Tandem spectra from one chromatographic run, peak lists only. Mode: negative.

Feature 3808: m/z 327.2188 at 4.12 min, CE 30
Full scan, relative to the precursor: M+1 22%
MAJOR, 40-100% | 327.2207
MODERATE, 10-40% | 324.0801 / 122.8059 / 106.0207 / 57.2341

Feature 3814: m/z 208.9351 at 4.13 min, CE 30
MAJOR, 40-100% | 154.3370 / 74.1354 / 60.4150

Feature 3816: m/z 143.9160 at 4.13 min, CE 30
MAJOR, 40-100% | 99.9261
MODERATE, 10-40% | 143.9161

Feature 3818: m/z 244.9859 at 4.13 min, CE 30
MAJOR, 40-100% | 180.9897 / 167.6907 / 155.6968 / 100.0576 / 87.4393 / 81.7128 / 60.6117

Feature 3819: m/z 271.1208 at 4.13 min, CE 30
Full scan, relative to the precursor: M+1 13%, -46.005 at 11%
MAJOR, 40-100% | 271.1224 / 122.0618 / 114.9346
MODERATE, 10-40% | 237.0623 / 122.0726 / 119.8518

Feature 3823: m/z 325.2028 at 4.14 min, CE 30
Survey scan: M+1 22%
MAJOR, 40-100% | 325.1986 / 286.9564 / 143.1502 / 107.9392

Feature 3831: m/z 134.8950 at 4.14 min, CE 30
MAJOR, 40-100% | 134.8951
MINOR, 0-10% | 99.9262

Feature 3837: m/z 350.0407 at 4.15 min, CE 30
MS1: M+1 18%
MAJOR, 40-100% | 304.0719 / 175.7597 / 162.1233 / 111.4127 / 70.5155 / 63.9063 / 51.6304

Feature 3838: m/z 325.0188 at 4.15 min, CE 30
MAJOR, 40-100% | 265.8693 / 241.1689 / 69.9963

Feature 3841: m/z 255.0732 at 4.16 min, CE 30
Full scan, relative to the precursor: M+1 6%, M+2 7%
MAJOR, 40-100% | 237.8713 / 237.1503 / 193.1591 / 153.0198 / 135.0099 / 119.0508 / 98.0251
MODERATE, 10-40% | 211.0411 / 167.9890 / 99.0485 / 64.0062

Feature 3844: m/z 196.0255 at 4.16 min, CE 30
MAJOR, 40-100% | 177.8954
MODERATE, 10-40% | 178.8938 / 176.8958 / 152.0355
MINOR, 0-10% | 196.0254 / 171.9095

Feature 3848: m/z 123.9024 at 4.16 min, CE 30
MAJOR, 40-100% | 123.9024
MODERATE, 10-40% | 94.0305
MINOR, 0-10% | 96.9579

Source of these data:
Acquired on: Thermo Orbitrap Exploris 120
Treatment: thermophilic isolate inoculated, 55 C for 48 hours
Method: negative ion mode
Material: sterilized milk culture
Strain: isolate CR2
Group: thermophile
This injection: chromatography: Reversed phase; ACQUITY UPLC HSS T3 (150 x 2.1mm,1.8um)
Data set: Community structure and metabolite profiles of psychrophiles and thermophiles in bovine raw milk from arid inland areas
